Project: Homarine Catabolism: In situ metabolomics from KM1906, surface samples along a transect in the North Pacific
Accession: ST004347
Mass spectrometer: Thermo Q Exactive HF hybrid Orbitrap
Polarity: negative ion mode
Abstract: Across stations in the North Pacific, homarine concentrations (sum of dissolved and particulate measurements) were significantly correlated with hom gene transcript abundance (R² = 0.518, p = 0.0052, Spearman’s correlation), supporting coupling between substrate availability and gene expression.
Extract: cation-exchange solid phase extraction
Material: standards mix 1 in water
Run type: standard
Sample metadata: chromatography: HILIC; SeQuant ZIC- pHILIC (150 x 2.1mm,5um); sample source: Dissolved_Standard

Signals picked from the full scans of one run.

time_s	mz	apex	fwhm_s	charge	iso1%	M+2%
165	83.024	7.3e5	4	-	-	-
166	125.035	7.5e6	35	1	6	-
166	241.083	1.9e6	33	-	-	-
168	61.987	2.9e6	7	-	-	-
172	76.969	1.0e6	6	-	-	-
176	106.040	1.7e6	4	-	-	-
176	83.024	6.8e5	4	-	-	-
179	101.060	7.2e5	9	-	-	-
182	61.987	3.7e6	16	-	-	-
182	149.027	6.8e5	4	-	-	-
185	116.927	1.6e6	5	-	-	-
187	76.969	1.0e6	38	-	-	-
188	101.060	7.2e5	14	1	9	-
192	116.927	1.4e6	32	-	-	-
195	61.987	2.9e6	10	-	-	-
195	75.008	9.1e5	4	-	-	-
195	80.964	8.1e5	108	-	-	-
198	115.075	6.3e5	14	-	-	-
203	75.008	9.6e5	7	-	-	-
204	106.040	2.5e6	4	1	5	-
204	83.024	1.0e6	4	-	-	-
204	109.040	5.5e5	5	-	-	-
208	61.987	2.7e6	9	-	-	-
209	106.040	1.3e6	4	-	-	-
209	83.024	5.5e5	7	-	-	-
211	115.075	6.0e5	112	-	-	-
213	61.987	2.7e6	7	-	-	-
217	75.008	9.1e5	49	-	-	-
217	101.060	7.4e5	18	-	-	-
218	106.040	1.0e6	4	-	-	-
221	61.987	2.8e6	6	-	-	-
221	101.060	6.9e5	6	-	-	-
223	137.940	9.7e5	244	-	-	-
226	61.987	2.8e6	5	-	-	-
230	61.987	2.8e6	5	-	-	-
230	101.060	7.1e5	18	-	-	-
232	73.028	8.4e5	191	-	-	-
236	106.040	1.3e6	4	-	-	-
236	83.024	6.2e5	4	-	-	-
243	61.987	2.9e6	15	-	-	-
249	130.050	5.1e6	39	-	-	-
250	61.987	2.7e6	6	-	-	-
255	101.060	6.8e5	13	-	-	-
258	126.904	3.8e6	14	-	-	-
258	215.837	5.0e5	20	-	-	-
259	106.040	1.1e6	4	-	-	-
260	61.987	3.4e6	8	-	-	-
260	75.008	8.9e5	16	-	-	-
260	116.933	4.9e5	57	-	-	-
265	61.987	3.7e6	6	-	-	-
265	101.060	6.7e5	13	-	-	-
266	76.969	8.1e5	7	-	-	-
273	87.044	3.6e6	56	-	-	-
274	76.969	8.2e5	12	-	-	-
275	106.040	1.7e6	5	-	-	-
279	116.927	8.0e5	18	-	-	-
282	61.987	2.9e6	7	-	-	-
284	116.927	8.3e5	5	-	-	-
285	106.040	1.9e6	4	-	-	-
285	83.024	6.1e5	6	-	-	-
285	135.050	5.8e5	29	-	-	-
286	80.964	7.2e5	78	-	-	-
287	61.987	3.1e6	5	-	-	-
287	101.060	6.9e5	16	-	-	-
289	134.046	1.0e7	30	-	-	-
291	75.008	9.4e5	23	-	-	-
292	76.969	8.6e5	17	-	-	-
294	61.987	3.0e6	10	-	-	-
294	116.927	1.0e6	10	-	-	-
294	101.060	7.0e5	19	-	-	-
296	106.040	2.7e6	3	1	3	-
296	83.024	7.9e5	8	-	-	-
296	107.035	6.7e5	4	-	-	-
296	109.040	5.2e5	5	-	-	-
299	164.071	3.5e6	32	1	10	-
299	116.927	9.9e5	10	-	-	-
302	61.987	2.8e6	18	-	-	-
304	112.051	3.9e6	30	1	5	-
304	75.008	9.0e5	28	-	-	-
304	76.969	8.3e5	12	-	-	-
313	87.044	7.8e5	20	-	-	-
314	76.969	8.0e5	27	-	-	-
317	106.040	1.7e6	5	1	7	-
325	61.987	2.6e6	10	-	-	-
325	106.040	2.6e6	4	-	-	-
325	83.024	9.4e5	4	-	-	-
325	109.040	5.6e5	4	-	-	-
327	73.028	7.6e5	40	1	7	-
332	75.008	8.5e5	15	-	-	-
339	73.028	9.4e5	12	-	-	-
339	101.060	7.4e5	9	-	-	-
340	116.927	1.0e6	44	-	-	-
341	61.987	2.7e6	12	-	-	-
344	73.028	1.0e6	5	-	-	-
345	76.969	8.6e5	21	-	-	-
348	106.040	2.3e6	4	-	-	-
348	75.008	9.6e5	33	-	-	-
354	129.091	5.9e5	38	-	-	-
356	73.028	1.2e6	27	-	-	-
359	61.987	2.7e6	25	-	-	-
359	129.091	6.6e5	4	-	-	-
360	76.969	8.0e5	20	-	-	-
362	101.060	7.7e5	16	1	7	-
362	115.075	7.5e5	44	-	-	-
364	87.044	7.9e5	51	-	-	-
369	116.927	1.0e6	40	-	-	-
374	143.107	8.7e5	69	-	-	-
374	80.964	5.1e5	19	-	-	-
375	116.933	5.0e5	176	-	-	-
376	106.040	2.5e6	4	-	-	-
376	83.024	5.7e5	5	-	-	-
376	109.040	5.1e5	4	-	-	-
378	61.987	2.7e6	6	-	-	-
378	101.060	1.0e6	28	-	-	-
378	75.008	9.4e5	24	-	-	-
378	129.091	8.0e5	24	-	-	-
379	115.075	7.5e5	16	-	-	-
381	83.024	6.6e5	4	-	-	-
387	129.091	7.5e5	6	-	-	-
388	116.034	2.2e6	34	1	5	-
391	101.060	8.3e5	9	-	-	-
391	87.044	8.1e5	11	-	-	-
394	155.009	1.3e7	34	-	-	-
394	74.024	5.3e5	37	-	-	-
396	61.987	2.3e6	16	-	-	-
396	333.009	5.4e5	26	1	14	-
397	129.091	7.9e5	7	-	-	-
401	87.044	8.4e5	19	-	-	-
402	101.060	8.8e5	9	-	-	-
402	143.107	7.8e5	13	-	-	-
403	130.086	2.8e6	52	1	7	-
405	111.019	8.3e6	33	-	-	-
405	96.959	6.5e5	10	-	-	-
406	61.987	2.0e6	8	-	-	-
407	114.935	9.3e5	10	-	-	-
409	96.959	8.0e5	4	-	-	-
412	61.987	2.0e6	4	-	-	-
412	106.040	1.2e6	5	-	-	-
412	83.024	5.2e5	4	-	-	-
416	143.107	8.2e5	19	-	-	-
417	182.049	4.4e6	25	1	6	6
417	95.951	1.3e6	19	-	-	-
418	96.959	9.7e5	17	-	-	-
419	122.975	1.8e6	22	-	-	-
420	244.050	1.3e6	25	-	-	-
424	148.043	1.1e6	22	-	-	-
424	101.060	9.0e5	9	-	-	-
424	129.091	7.8e5	27	-	-	-
426	128.034	1.2e7	26	1	5	-
426	106.040	9.5e5	9	-	-	-
426	87.044	9.2e5	26	-	-	-
428	61.987	2.4e6	35	-	-	-
433	143.107	8.1e5	27	-	-	-
433	137.940	5.1e5	22	-	-	-
437	101.060	7.9e5	19	-	-	-
442	146.045	5.3e6	37	-	-	-
445	106.040	2.2e6	4	1	6	-
445	107.035	5.4e5	4	-	-	-
447	123.901	5.1e5	116	-	-	-
448	129.091	6.9e5	9	-	-	-
449	106.040	1.4e6	4	-	-	-
449	87.044	7.7e5	11	-	-	-
454	115.075	6.1e5	4	-	-	-
456	101.060	7.7e5	4	1	8	-
457	129.091	6.6e5	5	-	-	-
458	115.075	6.1e5	4	-	-	-
459	87.044	7.7e5	7	-	-	-
461	101.060	7.2e5	7	-	-	-
464	115.075	6.2e5	19	-	-	-
465	166.054	1.5e6	600	-	-	-
465	129.091	8.3e5	26	-	-	-
469	61.987	2.5e6	9	-	-	-
471	106.040	1.4e6	5	1	8	-
473	87.044	7.5e5	10	1	7	-
474	143.107	7.7e5	17	-	-	-
477	101.060	7.3e5	7	-	-	-
480	143.107	7.2e5	10	-	-	-
481	101.060	7.9e5	8	-	-	-
481	115.075	6.5e5	6	-	-	-
484	61.987	2.5e6	12	-	-	-
484	116.927	1.5e6	49	-	-	-
487	87.044	7.8e5	65	-	-	-
488	61.987	2.5e6	4	-	-	-
488	76.969	9.7e5	27	-	-	-
488	116.071	7.9e5	6	1	11	-
488	73.028	6.8e5	22	-	-	-
489	106.040	1.5e6	5	-	-	-
490	61.987	2.7e6	69	-	-	-
491	75.008	7.2e5	8	-	-	-
492	116.927	1.5e6	37	-	-	-
492	101.060	7.5e5	6	-	-	-
492	115.075	6.3e5	22	-	-	-
497	129.091	7.1e5	24	-	-	-
498	116.071	1.1e6	12	-	-	-
499	106.040	1.7e6	5	-	-	-
501	75.008	7.0e5	8	-	-	-
502	172.957	1.1e6	56	-	-	-
504	123.901	6.1e5	5	-	-	-
507	107.035	5.5e5	4	-	-	-
509	80.964	6.6e5	293	-	-	-
509	73.028	8.1e5	7	-	-	-
510	101.060	8.3e5	34	1	9	-
510	107.035	7.2e5	4	-	-	-
510	132.056	5.9e5	6	-	-	-
512	123.901	1.1e6	13	-	-	-
512	143.107	8.2e5	73	-	-	-
513	134.894	9.1e5	20	-	-	-
513	129.091	7.2e5	10	-	-	-
514	75.008	7.6e5	11	-	-	-
514	208.934	7.6e5	23	-	-	-
516	115.075	6.8e5	94	-	-	-
519	293.115	8.6e6	17	1	15	2
520	107.035	5.5e5	7	-	-	-
521	106.040	2.3e6	6	-	-	-
521	83.024	7.4e5	7	-	-	-
521	109.040	6.0e5	4	-	-	-
522	128.071	1.1e6	18	-	-	-
526	123.901	1.0e6	14	-	-	-
528	180.066	2.7e6	20	-	-	-
533	129.091	8.0e5	69	-	-	-
533	123.901	7.9e5	67	-	-	-
536	116.927	1.7e6	18	-	-	-
536	76.969	9.9e5	36	-	-	-
538	101.060	8.1e5	10	-	-	-
541	114.055	7.6e5	19	-	-	-
543	164.038	1.3e6	5	-	-	-
546	106.040	1.4e6	4	-	-	-
547	187.108	7.5e6	18	1	9	-
547	87.044	7.0e5	6	-	-	-
548	164.038	1.9e6	13	1	7	6
548	101.060	7.5e5	8	-	-	-
551	116.927	1.5e6	18	-	-	-
552	307.043	3.3e6	15	1	11	9
552	76.969	1.0e6	23	-	-	-
553	187.097	8.4e5	128	-	-	-
556	101.060	8.1e5	13	-	-	-
557	106.040	1.3e6	10	-	-	-
561	143.107	8.4e5	12	-	-	-
562	75.008	6.9e5	47	-	-	-
564	61.987	2.1e6	14	-	-	-
564	135.944	1.1e6	32	-	-	-
565	135.029	1.2e7	19	1	5	-
566	116.927	1.4e6	4	-	-	-
569	116.927	1.4e6	5	-	-	-
574	61.987	1.9e6	4	-	-	-
574	106.040	1.2e6	12	-	-	-
574	75.008	6.6e5	40	-	-	-
578	101.060	7.5e5	16	-	-	-
579	383.115	5.4e6	20	-	-	-
579	61.987	2.2e6	5	-	-	-
579	143.107	7.7e5	26	-	-	-
581	384.118	8.4e5	20	-	-	-
581	87.044	7.3e5	42	-	-	-
583	76.969	1.0e6	6	-	-	-
590	61.987	2.2e6	13	-	-	-
594	157.036	1.1e6	23	-	-	-
595	118.050	1.3e6	17	1	5	9
596	106.040	1.4e6	11	1	6	-
601	61.987	2.3e6	15	-	-	-
605	116.927	1.8e6	63	-	-	-
606	87.044	7.3e5	27	1	7	-
608	106.040	1.3e6	7	-	-	-
610	61.987	2.1e6	10	-	-	-
610	123.901	6.3e5	13	-	-	-
610	143.107	7.1e5	7	-	-	-
610	75.008	5.0e5	209	-	-	-
613	101.060	7.5e5	15	-	-	-
614	115.075	6.2e5	18	-	-	-
615	154.946	6.5e5	81	-	-	-
616	189.076	5.1e5	113	-	-	-
617	143.107	7.2e5	16	-	-	-
618	172.957	1.6e6	86	-	-	-
618	106.040	1.6e6	5	1	7	-
618	109.040	5.5e5	4	-	-	-
618	83.024	5.2e5	4	-	-	-
620	61.987	2.1e6	14	-	-	-
620	250.093	5.8e5	20	1	14	-
622	89.023	6.4e5	28	-	-	-
622	122.968	5.0e5	4	-	-	-
624	118.050	1.3e6	7	-	-	-
625	248.973	6.9e6	201	-	-	-
625	117.018	5.4e5	8	-	-	-
628	115.075	6.3e5	11	-	-	-
630	76.969	1.0e6	10	-	-	-
630	101.060	7.9e5	26	-	-	-
635	61.987	2.3e6	7	-	-	-
635	310.102	5.0e5	19	1	12	-
635	218.067	9.0e5	18	1	11	-
636	118.050	2.3e6	17	1	5	-
636	106.040	1.7e6	15	-	-	-
636	117.018	8.8e5	16	-	-	-
637	288.120	7.1e6	17	1	13	2
640	165.019	7.4e5	129	1	12	-
641	107.035	5.5e5	7	-	-	-
644	61.987	2.2e6	10	-	-	-
644	116.927	1.4e6	35	-	-	-
644	76.969	1.1e6	78	-	-	-
644	101.060	6.4e5	9	-	-	-
645	131.045	8.8e5	11	-	-	-
645	93.033	6.9e5	13	1	10	-
647	130.050	1.9e6	19	-	-	-
648	194.905	9.8e5	309	-	-	-
652	94.989	1.5e6	25	-	-	-
653	93.033	7.7e5	12	-	-	-
653	88.039	5.1e5	6	-	-	-
654	173.045	4.0e6	23	1	9	-
654	87.044	7.1e5	36	-	-	-
655	61.987	2.3e6	11	-	-	-
657	131.045	1.6e6	21	-	-	-
657	101.060	7.2e5	11	-	-	-
657	96.968	6.2e5	7	-	-	-
659	145.061	2.4e6	22	-	-	-
659	106.040	1.7e6	4	1	5	-
659	107.035	5.5e5	6	-	-	-
660	195.050	2.7e6	147	-	-	-
660	175.060	7.0e5	127	-	-	-
661	125.017	1.3e6	17	1	6	-
661	88.039	7.7e5	13	-	-	-
661	143.107	7.5e5	49	-	-	-
661	98.006	4.9e5	8	-	-	-
663	61.987	2.0e6	4	-	-	-
663	78.958	5.3e5	15	-	-	-
664	98.006	5.2e5	9	-	-	-
665	318.096	1.6e6	16	1	10	-
665	171.006	1.5e6	14	-	-	-
666	96.968	1.0e6	16	-	-	-
666	245.087	7.6e5	21	1	14	11
666	78.958	5.5e5	36	-	-	-
667	87.044	6.3e5	6	-	-	-
667	154.061	5.8e5	109	-	-	-
670	129.091	7.2e5	24	-	-	-
671	61.987	2.0e6	14	-	-	-
673	122.024	1.2e6	19	-	-	-
673	116.927	1.1e6	9	-	-	-
673	115.075	5.8e5	14	-	-	-
674	106.040	1.0e6	8	1	7	-
675	128.034	4.9e5	5	-	-	-
677	101.060	7.0e5	11	-	-	-
680	104.034	6.3e5	21	-	-	-
682	116.927	1.1e6	13	-	-	-
682	353.060	2.7e6	31	1	13	-
683	61.987	1.8e6	14	-	-	-
683	115.075	6.0e5	15	-	-	-
685	106.040	2.0e6	7	-	-	-
685	128.034	1.1e6	10	1	8	24
685	107.035	6.6e5	5	-	-	-
686	144.066	6.0e5	18	-	-	-
687	188.056	1.9e7	18	1	8	-
690	128.034	1.1e6	9	-	-	-
692	306.077	2.2e6	16	1	11	-
692	115.075	5.9e5	4	-	-	-
693	101.060	6.9e5	5	-	-	-
693	116.933	5.1e5	56	-	-	-
695	61.987	1.7e6	6	-	-	-
696	106.040	1.3e6	12	1	8	-
696	114.935	1.1e6	214	-	-	-
696	115.075	5.6e5	16	-	-	-
697	80.964	6.2e5	182	-	-	-
698	341.109	5.0e6	16	1	14	3
698	102.055	5.9e5	21	-	-	-
700	146.045	3.0e6	17	1	6	-
700	61.987	1.8e6	5	-	-	-
700	87.044	7.2e5	45	-	-	-
701	166.028	4.1e6	18	-	-	-
703	73.028	6.9e5	203	-	-	-
704	161.045	1.2e6	100	-	-	-
705	106.040	1.7e6	5	-	-	-
705	101.060	7.2e5	15	1	9	-
705	107.035	5.5e5	5	-	-	-
708	61.987	1.6e6	10	-	-	-
708	131.082	1.0e6	7	-	-	-
709	129.091	6.9e5	65	-	-	-
709	78.958	6.7e5	11	-	-	-
710	143.107	7.2e5	34	-	-	-
710	96.968	5.8e5	29	-	-	-
711	103.003	8.2e5	9	-	-	-
712	131.082	1.3e6	5	-	-	-
712	267.048	1.2e6	20	1	8	8
713	78.958	7.4e5	11	-	-	-
714	112.039	5.8e5	5	-	-	-
714	110.984	5.4e5	51	-	-	-
715	132.029	4.0e6	18	1	4	-
715	174.088	1.2e6	17	1	9	-
716	61.987	1.7e6	5	-	-	-
716	103.003	9.2e5	7	-	-	-
719	174.040	2.3e6	14	1	9	-
719	112.039	7.9e5	5	-	-	-
720	156.029	4.0e6	14	-	-	-
721	112.039	6.6e5	5	-	-	-
723	117.018	9.0e5	17	-	-	-
723	73.028	6.5e5	9	-	-	-
724	101.060	6.4e5	5	-	-	-
725	147.029	2.3e6	53	1	7	-
725	143.107	6.3e5	5	-	-	-
726	239.016	6.1e5	19	-	-	-
727	107.035	5.3e5	5	-	-	-
728	134.046	6.2e5	6	-	-	-
729	76.969	1.2e6	16	-	-	-
730	61.987	1.8e6	16	-	-	-
730	115.075	6.4e5	25	1	8	-
